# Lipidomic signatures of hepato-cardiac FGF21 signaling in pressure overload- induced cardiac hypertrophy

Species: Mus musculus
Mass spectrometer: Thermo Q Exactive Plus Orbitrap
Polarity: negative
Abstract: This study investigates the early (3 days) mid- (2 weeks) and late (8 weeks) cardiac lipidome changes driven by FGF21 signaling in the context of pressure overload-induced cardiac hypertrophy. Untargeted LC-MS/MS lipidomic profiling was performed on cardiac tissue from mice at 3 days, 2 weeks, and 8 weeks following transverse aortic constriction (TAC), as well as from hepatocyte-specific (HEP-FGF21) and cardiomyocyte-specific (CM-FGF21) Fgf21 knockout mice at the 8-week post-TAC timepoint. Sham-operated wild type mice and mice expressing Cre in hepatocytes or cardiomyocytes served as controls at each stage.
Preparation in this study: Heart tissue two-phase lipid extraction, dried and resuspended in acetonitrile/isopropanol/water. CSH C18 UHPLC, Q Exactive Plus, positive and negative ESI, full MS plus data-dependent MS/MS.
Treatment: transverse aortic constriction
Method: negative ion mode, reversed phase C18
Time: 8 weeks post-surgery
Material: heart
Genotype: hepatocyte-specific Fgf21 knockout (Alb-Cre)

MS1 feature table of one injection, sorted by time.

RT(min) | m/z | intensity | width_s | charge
11.32 | 330.8577 | 2.4e5 | 21 | -
11.32 | 178.8577 | 1.4e5 | 11 | -
11.32 | 245.0042 | 6.4e4 | 75 | -
11.35 | 908.6402 | 7.6e4 | 21 | -
11.35 | 212.9974 | 7.2e4 | 41 | -
11.36 | 230.9881 | 6.1e4 | 12 | -
11.40 | 720.5468 | 1.3e5 | 12 | -
11.40 | 802.5770 | 1.2e5 | 12 | 1
11.40 | 230.9878 | 6.2e4 | 20 | -
11.46 | 193.9258 | 1.0e5 | 221 | -
11.49 | 178.8577 | 1.5e5 | 6 | -
11.50 | 210.8479 | 7.9e4 | 35 | -
11.50 | 176.8583 | 7.2e4 | 38 | -
11.51 | 218.8773 | 1.5e5 | 119 | -
11.52 | 183.9162 | 2.2e5 | 119 | -
11.52 | 227.9066 | 1.7e5 | 119 | -
11.52 | 376.8362 | 1.2e5 | 88 | -
11.52 | 175.8877 | 9.4e4 | 307 | -
11.52 | 389.0060 | 6.1e4 | 54 | -
11.52 | 183.8551 | 5.8e4 | 11 | -
11.52 | 306.8682 | 5.8e4 | 118 | -
11.53 | 184.8630 | 9.7e4 | 12 | -
11.58 | 349.8172 | 9.2e4 | 117 | -
11.59 | 817.6453 | 2.4e5 | 17 | -
11.59 | 800.6269 | 1.5e5 | 9 | 1
11.59 | 176.8583 | 7.3e4 | 6 | -
11.62 | 218.8772 | 1.0e5 | 3 | -
11.64 | 805.6456 | 1.5e5 | 14 | 1
11.64 | 806.5717 | 1.3e5 | 12 | 1
11.66 | 752.5609 | 2.7e5 | 12 | 1
11.66 | 178.8577 | 1.6e5 | 6 | -
11.66 | 653.5484 | 1.2e5 | 8 | 1
11.66 | 818.6487 | 1.2e5 | 17 | -
11.67 | 220.8769 | 2.4e5 | 211 | -
11.69 | 884.6401 | 7.8e4 | 22 | -
11.69 | 176.9970 | 6.0e4 | 135 | -
11.71 | 274.8961 | 9.7e4 | 100 | -
11.71 | 215.8454 | 7.8e4 | 65 | -
11.71 | 812.5825 | 7.6e4 | 10 | -
11.73 | 155.8858 | 2.7e5 | 157 | -
11.73 | 197.8558 | 8.9e4 | 111 | -
11.73 | 844.4809 | 7.2e4 | 10 | 1
11.73 | 401.0060 | 7.0e4 | 95 | -
11.74 | 332.8561 | 2.4e5 | 115 | -
11.74 | 160.8851 | 1.9e5 | 216 | -
11.74 | 221.8783 | 1.5e5 | 212 | -
11.74 | 218.8773 | 1.4e5 | 13 | -
11.75 | 893.4857 | 9.0e4 | 12 | 1
11.76 | 330.8577 | 3.2e5 | 45 | -
11.76 | 259.9010 | 8.0e4 | 113 | -
11.79 | 210.8479 | 9.9e4 | 32 | -
11.84 | 176.8584 | 9.1e4 | 37 | -
11.85 | 178.8577 | 1.1e5 | 3 | -
11.85 | 339.7883 | 7.0e4 | 71 | -
11.86 | 216.8532 | 2.1e5 | 118 | -
11.86 | 303.8665 | 6.7e4 | 113 | -
11.88 | 189.8880 | 3.1e5 | 240 | -
11.88 | 218.8773 | 1.4e5 | 10 | -
11.88 | 764.5610 | 1.4e5 | 13 | 1
11.88 | 177.8879 | 6.8e4 | 205 | -
11.91 | 178.8577 | 1.4e5 | 4 | -
11.93 | 243.9057 | 2.4e5 | 114 | -
11.99 | 178.8577 | 1.4e5 | 8 | -
11.99 | 778.5770 | 1.4e5 | 21 | -
12.00 | 843.6609 | 3.5e5 | 14 | 1
12.00 | 820.5879 | 7.7e4 | 15 | -
12.01 | 246.8949 | 7.0e4 | 61 | -
12.01 | 790.5768 | 6.2e4 | 11 | 1
12.01 | 1355.8420 | 5.7e4 | 11 | 1
12.05 | 795.5753 | 2.0e5 | 14 | 1
12.05 | 218.8773 | 1.4e5 | 11 | -
12.05 | 212.9974 | 5.8e4 | 29 | -
12.07 | 875.6875 | 2.3e5 | 16 | 1
12.08 | 228.9049 | 5.9e4 | 85 | -
12.13 | 178.8576 | 1.4e5 | 5 | -
12.13 | 857.6767 | 7.3e4 | 14 | -
12.17 | 834.6356 | 6.1e4 | 16 | -
12.18 | 389.0061 | 5.7e4 | 29 | -
12.19 | 849.6716 | 8.3e4 | 15 | -
12.19 | 195.8544 | 7.3e4 | 26 | -
12.21 | 180.9724 | 1.0e5 | 97 | -
12.24 | 158.8849 | 3.1e5 | 214 | -
12.24 | 240.9113 | 1.2e5 | 115 | -
12.26 | 206.9720 | 1.0e5 | 81 | -
12.26 | 197.8514 | 9.0e4 | 65 | -
12.29 | 216.8791 | 2.6e5 | 208 | -
12.29 | 820.6085 | 6.7e4 | 16 | 1
12.30 | 159.8837 | 3.6e5 | 218 | -
12.30 | 186.8871 | 3.1e5 | 213 | -
12.30 | 155.8858 | 3.0e5 | 58 | -
12.30 | 219.8781 | 2.9e5 | 204 | -
12.30 | 163.8865 | 2.2e5 | 217 | -
12.30 | 178.8577 | 2.0e5 | 12 | -
12.30 | 157.8841 | 1.8e5 | 212 | -
12.30 | 205.8770 | 1.6e5 | 35 | -
12.30 | 226.9087 | 1.1e5 | 95 | -
12.30 | 176.8866 | 1.0e5 | 307 | -
12.30 | 176.8582 | 1.0e5 | 3 | -
12.30 | 211.8492 | 6.9e4 | 34 | -
12.30 | 612.5578 | 6.5e4 | 11 | -
12.30 | 214.8458 | 6.3e4 | 9 | -
12.32 | 247.8922 | 1.6e5 | 84 | -
12.32 | 366.8073 | 7.2e4 | 73 | -
12.32 | 243.8153 | 6.2e4 | 113 | -
12.33 | 918.6610 | 8.3e4 | 17 | -
12.34 | 176.8582 | 8.1e4 | 4 | -
12.35 | 1185.7370 | 1.9e5 | 25 | 1
12.36 | 178.9768 | 7.7e4 | 66 | -
12.38 | 178.8577 | 1.3e5 | 4 | -
12.39 | 224.8798 | 1.8e5 | 211 | -
12.39 | 209.8221 | 6.9e4 | 36 | -
12.39 | 212.9974 | 6.0e4 | 12 | -
12.41 | 892.6451 | 8.3e4 | 18 | 1
12.42 | 825.6054 | 7.5e4 | 12 | 1
12.44 | 178.8577 | 1.3e5 | 4 | -
12.44 | 176.8582 | 8.2e4 | 7 | -
12.45 | 247.8238 | 1.3e5 | 119 | -
12.50 | 218.8773 | 1.4e5 | 27 | -
12.53 | 337.8561 | 9.7e4 | 41 | -
12.53 | 298.8674 | 9.3e4 | 88 | -
12.53 | 301.8664 | 8.6e4 | 119 | -
12.53 | 453.0183 | 5.7e4 | 26 | -
12.54 | 241.8253 | 8.9e4 | 120 | -
12.55 | 763.6044 | 7.3e4 | 18 | -
12.57 | 859.5884 | 3.8e5 | 15 | -
12.57 | 330.8576 | 3.5e5 | 49 | -
12.57 | 326.1882 | 2.4e5 | 164 | -
12.57 | 846.6238 | 1.9e5 | 32 | 1
12.57 | 172.8886 | 9.7e4 | 37 | -
12.57 | 369.0363 | 6.2e4 | 50 | -
12.57 | 551.0335 | 6.0e4 | 24 | -
12.58 | 903.5055 | 1.0e5 | 11 | -
12.58 | 244.8291 | 7.0e4 | 56 | -
12.58 | 242.8165 | 6.3e4 | 54 | -
12.58 | 1142.8473 | 6.1e4 | 18 | -
12.58 | 610.5616 | 5.9e4 | 23 | -
12.59 | 176.8583 | 7.9e4 | 9 | -
12.60 | 333.8567 | 3.8e5 | 121 | -
12.60 | 860.5914 | 2.4e5 | 16 | -
12.60 | 178.8576 | 1.5e5 | 5 | -
12.60 | 844.5963 | 1.1e5 | 16 | -
12.60 | 950.5074 | 1.1e5 | 14 | -
12.60 | 302.8653 | 1.0e5 | 53 | -
12.60 | 473.2830 | 8.7e4 | 11 | -
12.60 | 840.6224 | 6.6e4 | 15 | -
12.60 | 183.8551 | 6.3e4 | 19 | -
12.61 | 951.5061 | 2.2e5 | 11 | -
12.61 | 279.1716 | 6.7e4 | 24 | -
12.61 | 581.5270 | 5.7e4 | 20 | -
12.63 | 843.5936 | 1.6e5 | 16 | -
12.63 | 609.5581 | 1.4e5 | 18 | -
12.63 | 845.6671 | 1.3e5 | 15 | -
12.63 | 839.6197 | 1.2e5 | 14 | -
12.63 | 861.5941 | 1.0e5 | 14 | -
12.63 | 870.5642 | 9.8e4 | 13 | -
12.65 | 338.8581 | 2.5e5 | 119 | -
12.65 | 902.5023 | 1.7e5 | 14 | -
12.65 | 723.5360 | 6.9e4 | 15 | -
12.65 | 212.9973 | 6.6e4 | 15 | -
12.65 | 174.8870 | 6.6e4 | 204 | -
12.65 | 335.0141 | 6.1e4 | 38 | -
12.66 | 258.9009 | 3.5e5 | 120 | -
12.66 | 178.8577 | 1.6e5 | 10 | -
12.66 | 952.5083 | 1.4e5 | 14 | -
12.66 | 304.8661 | 1.2e5 | 113 | -
12.66 | 176.8579 | 8.6e4 | 5 | -
12.66 | 230.9877 | 6.5e4 | 3 | -
12.67 | 198.8636 | 2.5e5 | 113 | -
12.67 | 300.8657 | 6.3e4 | 43 | -
12.68 | 218.8771 | 1.2e5 | 3 | -
12.68 | 176.8582 | 7.1e4 | 11 | -
12.68 | 332.9986 | 6.1e4 | 49 | -
12.70 | 202.8564 | 1.3e5 | 114 | -
12.70 | 245.8159 | 9.1e4 | 106 | -
12.77 | 244.9035 | 6.2e4 | 7 | -
12.80 | 218.8773 | 1.2e5 | 8 | -
12.82 | 161.8928 | 3.8e5 | 15 | -
12.82 | 210.8478 | 7.6e4 | 8 | -
12.84 | 624.5579 | 1.1e5 | 11 | 1
12.88 | 335.8568 | 2.7e5 | 120 | -
12.88 | 178.9767 | 6.0e4 | 22 | -
12.89 | 200.8505 | 1.9e5 | 120 | -
12.92 | 176.8583 | 7.3e4 | 9 | -
12.93 | 207.8778 | 2.3e5 | 63 | -
12.93 | 341.8848 | 1.4e5 | 29 | -
12.93 | 366.8074 | 8.0e4 | 21 | -
12.93 | 300.9920 | 7.7e4 | 84 | -
12.94 | 218.8773 | 1.3e5 | 17 | -
12.94 | 190.8583 | 1.2e5 | 30 | -
12.94 | 236.8415 | 1.1e5 | 28 | -
12.94 | 195.8544 | 7.1e4 | 29 | -
12.95 | 219.8748 | 2.1e5 | 20 | -
12.97 | 173.8813 | 1.2e5 | 23 | -
12.97 | 203.8774 | 9.8e4 | 38 | -
12.97 | 656.5845 | 8.3e4 | 7 | -
12.97 | 230.9882 | 5.9e4 | 10 | -
12.97 | 659.0358 | 5.8e4 | 11 | -
12.99 | 206.8784 | 9.1e4 | 37 | -
12.99 | 222.8737 | 7.1e4 | 12 | -
13.00 | 171.8842 | 3.8e5 | 27 | -
13.00 | 152.9102 | 8.6e4 | 12 | -
13.00 | 176.8579 | 7.5e4 | 10 | -
13.02 | 192.8554 | 8.7e4 | 27 | -
13.02 | 197.9056 | 6.9e4 | 12 | -
13.04 | 246.8949 | 1.5e5 | 10 | -
13.04 | 249.8919 | 1.2e5 | 12 | -
13.04 | 453.0182 | 5.8e4 | 18 | -
13.06 | 792.6136 | 2.8e5 | 30 | 1
13.06 | 325.1810 | 2.2e5 | 62 | -
13.06 | 246.9013 | 8.9e4 | 12 | -
13.06 | 549.0375 | 7.6e4 | 14 | -
13.06 | 177.9075 | 6.4e4 | 62 | -
13.07 | 209.8799 | 8.3e4 | 113 | -
13.07 | 247.8988 | 7.2e4 | 10 | -
13.07 | 365.0046 | 6.8e4 | 7 | -
13.08 | 832.6090 | 2.1e5 | 13 | 1
13.08 | 222.9995 | 8.0e4 | 237 | -
13.08 | 341.1961 | 6.8e4 | 12 | -
13.08 | 239.8682 | 6.5e4 | 22 | -
13.08 | 545.0257 | 6.4e4 | 14 | -
13.08 | 481.0296 | 6.2e4 | 19 | -
13.10 | 818.6295 | 3.2e5 | 11 | 1
13.10 | 814.6427 | 1.7e5 | 4 | -
13.10 | 293.1797 | 1.4e5 | 15 | -
13.10 | 820.5879 | 1.4e5 | 3 | -
13.10 | 429.0370 | 6.5e4 | 16 | -
13.10 | 367.0039 | 6.5e4 | 19 | -
13.10 | 230.9870 | 6.3e4 | 13 | -
13.10 | 561.0372 | 6.1e4 | 15 | -
13.11 | 868.6449 | 2.8e5 | 6 | 1
13.11 | 758.5714 | 2.3e5 | 6 | 1
13.11 | 667.5640 | 2.0e5 | 3 | 1
13.11 | 872.6844 | 1.9e5 | 3 | -
13.11 | 878.5930 | 1.3e5 | 27 | 1
13.11 | 161.9124 | 1.3e5 | 122 | -
13.11 | 894.6606 | 1.1e5 | 9 | 1
13.11 | 877.4883 | 7.3e4 | 7 | -
13.11 | 301.0118 | 6.7e4 | 38 | -
13.11 | 214.8458 | 5.8e4 | 10 | -
13.11 | 525.0559 | 5.7e4 | 16 | -
13.12 | 178.8577 | 2.9e5 | 13 | -
13.12 | 846.6683 | 2.7e5 | 3 | -
13.12 | 201.8791 | 1.3e5 | 66 | -
13.12 | 218.8773 | 8.6e4 | 6 | -
13.12 | 419.0331 | 7.6e4 | 27 | -
13.12 | 481.0129 | 7.0e4 | 18 | -
13.12 | 207.0043 | 6.4e4 | 15 | -
13.12 | 533.0425 | 5.9e4 | 25 | -
13.12 | 224.9951 | 5.9e4 | 13 | -
13.12 | 511.0400 | 5.9e4 | 21 | -
13.12 | 353.2163 | 5.7e4 | 8 | -
13.14 | 863.6592 | 9.0e4 | 3 | -
13.14 | 583.0396 | 7.2e4 | 19 | -
13.14 | 689.0444 | 5.8e4 | 6 | -
13.14 | 277.0108 | 5.8e4 | 8 | -
13.14 | 675.0471 | 5.7e4 | 15 | -
13.15 | 473.2828 | 2.2e5 | 12 | 1
13.15 | 960.6706 | 1.7e5 | 6 | -
13.15 | 927.5062 | 1.4e5 | 4 | -
13.15 | 211.8477 | 8.8e4 | 19 | -
13.15 | 455.0142 | 7.8e4 | 33 | -
13.15 | 367.0205 | 7.6e4 | 12 | -
13.15 | 397.0312 | 6.9e4 | 15 | -
13.15 | 830.6083 | 5.7e4 | 6 | -
13.17 | 797.6575 | 3.6e5 | 4 | 1
13.17 | 971.6536 | 3.2e5 | 6 | 1
13.17 | 847.6472 | 2.7e5 | 5 | -
13.17 | 878.5019 | 2.6e5 | 4 | -
13.17 | 1006.6062 | 2.4e5 | 5 | 1
13.17 | 797.6459 | 2.3e5 | 6 | -
13.17 | 925.6634 | 1.7e5 | 6 | -
13.17 | 481.3329 | 1.2e5 | 11 | 1
13.17 | 173.1001 | 8.7e4 | 18 | -
13.17 | 166.8900 | 8.4e4 | 8 | -
13.17 | 593.0438 | 8.0e4 | 71 | -
13.17 | 307.0024 | 7.9e4 | 66 | -
13.17 | 615.0466 | 7.1e4 | 120 | -
13.17 | 575.0343 | 6.4e4 | 11 | -
13.17 | 854.5923 | 6.3e4 | 19 | -
13.20 | 626.5482 | 2.8e5 | 6 | 1
13.20 | 735.5817 | 1.9e5 | 5 | -
13.20 | 598.5172 | 1.7e5 | 8 | -
13.20 | 701.5845 | 1.6e5 | 8 | -
13.20 | 934.6555 | 1.4e5 | 5 | -
13.20 | 156.9798 | 1.4e5 | 28 | -
13.20 | 743.5954 | 1.4e5 | 5 | -
13.20 | 850.5614 | 1.1e5 | 31 | -
13.20 | 1024.8883 | 9.6e4 | 8 | -
13.20 | 219.0045 | 8.5e4 | 40 | -
13.20 | 637.0503 | 7.0e4 | 17 | -
13.20 | 206.9879 | 6.9e4 | 31 | -
13.20 | 160.9727 | 6.5e4 | 43 | -
13.20 | 347.0138 | 6.2e4 | 33 | -
13.20 | 232.9296 | 6.2e4 | 13 | -
13.20 | 381.0198 | 6.0e4 | 11 | -
13.20 | 255.0261 | 5.8e4 | 10 | -
13.20 | 271.0209 | 5.8e4 | 20 | -
13.20 | 326.1841 | 5.7e4 | 50 | -
13.22 | 839.6195 | 3.7e5 | 9 | 1
13.22 | 1141.8443 | 3.6e5 | 8 | 1
13.22 | 980.5906 | 3.4e5 | 6 | 1
13.22 | 709.6472 | 2.3e5 | 8 | 1
13.22 | 979.5919 | 2.2e5 | 5 | -
13.22 | 899.6478 | 2.1e5 | 6 | -
13.22 | 815.5630 | 1.3e5 | 9 | 1
13.22 | 718.5752 | 1.1e5 | 8 | -
13.22 | 723.5359 | 1.0e5 | 12 | -
13.22 | 870.6598 | 9.9e4 | 10 | -
13.22 | 423.0080 | 9.4e4 | 22 | -
13.22 | 483.0459 | 9.4e4 | 16 | -
13.22 | 569.0245 | 8.5e4 | 23 | -
13.22 | 611.0343 | 8.1e4 | 27 | -
13.22 | 774.5453 | 6.4e4 | 19 | -
13.22 | 541.0505 | 6.1e4 | 23 | -
13.22 | 549.0378 | 5.7e4 | 65 | -
13.23 | 844.6440 | 3.8e5 | 8 | 1
13.23 | 176.8582 | 1.6e5 | 4 | -
13.23 | 864.6899 | 1.3e5 | 4 | -
13.23 | 291.0074 | 1.2e5 | 22 | -
13.23 | 577.0317 | 1.0e5 | 17 | -
13.23 | 257.0052 | 1.0e5 | 102 | -
13.23 | 495.0287 | 9.6e4 | 16 | -
13.23 | 695.5045 | 9.0e4 | 6 | -
13.23 | 529.0309 | 8.6e4 | 43 | -
13.23 | 212.9973 | 8.2e4 | 31 | -
13.23 | 543.0092 | 8.0e4 | 6 | -
13.23 | 303.0075 | 7.7e4 | 9 | -
13.23 | 659.0357 | 7.5e4 | 24 | -
13.23 | 673.0512 | 6.1e4 | 10 | -
13.23 | 315.0078 | 6.1e4 | 44 | -
13.23 | 187.0966 | 6.1e4 | 44 | -
13.23 | 164.9957 | 5.9e4 | 62 | -
13.25 | 401.0059 | 8.3e4 | 54 | -
13.25 | 559.0413 | 7.9e4 | 79 | -
13.25 | 385.0317 | 6.9e4 | 12 | -
13.25 | 539.0347 | 6.7e4 | 9 | -
13.25 | 274.9959 | 6.0e4 | 36 | -
13.27 | 511.0401 | 8.2e4 | 29 | -
13.27 | 295.0013 | 7.1e4 | 28 | -
13.27 | 693.0386 | 7.0e4 | 10 | -
13.27 | 276.9915 | 6.5e4 | 36 | -
13.27 | 268.9857 | 6.4e4 | 69 | -
13.27 | 605.0437 | 6.1e4 | 4 | -
13.28 | 178.8578 | 3.7e5 | 14 | -
13.28 | 176.8583 | 2.1e5 | 3 | -
13.28 | 210.8479 | 1.7e5 | 16 | -
13.28 | 877.6300 | 1.2e5 | 6 | -
13.28 | 152.8854 | 8.2e4 | 9 | -
13.28 | 833.6122 | 8.1e4 | 11 | -
13.28 | 527.0349 | 7.2e4 | 67 | -
13.28 | 517.0311 | 7.2e4 | 42 | -
13.28 | 349.0136 | 7.1e4 | 34 | -
13.28 | 205.0086 | 7.0e4 | 18 | -
13.28 | 503.0157 | 6.9e4 | 26 | -
13.28 | 413.0259 | 6.6e4 | 36 | -
13.28 | 609.0383 | 6.4e4 | 29 | -
13.28 | 505.0121 | 6.3e4 | 16 | -
13.28 | 429.0370 | 6.0e4 | 18 | -
13.28 | 513.0190 | 5.8e4 | 52 | -
13.29 | 790.5405 | 1.3e5 | 28 | -
13.29 | 854.5024 | 1.3e5 | 4 | -
13.29 | 903.5072 | 1.2e5 | 3 | -
13.29 | 883.6923 | 1.0e5 | 4 | -
13.29 | 240.9903 | 7.0e4 | 13 | -
13.29 | 527.0152 | 6.7e4 | 23 | -
13.29 | 363.0095 | 6.2e4 | 16 | -
13.29 | 195.0063 | 5.9e4 | 12 | -
13.30 | 816.5926 | 1.7e5 | 5 | -
13.30 | 872.6181 | 1.6e5 | 4 | -
13.30 | 194.9878 | 8.1e4 | 26 | -
13.30 | 565.0489 | 7.1e4 | 45 | -
13.30 | 647.0529 | 5.9e4 | 4 | -
13.30 | 641.0447 | 5.9e4 | 12 | -
13.31 | 265.0107 | 9.5e4 | 25 | -
13.31 | 743.6087 | 9.3e4 | 3 | -
13.31 | 483.0089 | 5.8e4 | 32 | -
13.33 | 846.6027 | 3.1e5 | 5 | 1
13.33 | 1187.7525 | 2.5e5 | 8 | 1
13.33 | 164.8880 | 1.5e5 | 14 | -
13.33 | 601.0308 | 6.8e4 | 5 | -
13.33 | 160.8876 | 6.0e4 | 21 | -
13.34 | 653.0448 | 7.6e4 | 5 | -
13.34 | 627.0285 | 5.9e4 | 14 | -
13.36 | 245.9032 | 1.4e5 | 13 | -
13.36 | 230.9881 | 8.5e4 | 18 | -
13.36 | 936.6720 | 8.1e4 | 6 | -
13.36 | 298.9963 | 6.0e4 | 47 | -
13.36 | 301.0117 | 5.9e4 | 16 | -
13.38 | 190.8583 | 9.9e4 | 13 | -
13.38 | 910.6557 | 8.2e4 | 4 | -
13.38 | 519.0270 | 8.0e4 | 35 | -
13.38 | 389.0063 | 7.9e4 | 84 | -
13.38 | 573.0371 | 7.6e4 | 18 | -
13.38 | 657.0564 | 7.4e4 | 10 | -
13.38 | 319.0025 | 7.3e4 | 122 | -
13.38 | 463.0226 | 6.6e4 | 27 | -
13.38 | 353.0046 | 6.4e4 | 11 | -
13.38 | 341.1961 | 6.3e4 | 19 | -
13.38 | 449.0070 | 6.2e4 | 12 | -
13.38 | 214.0980 | 5.8e4 | 11 | -
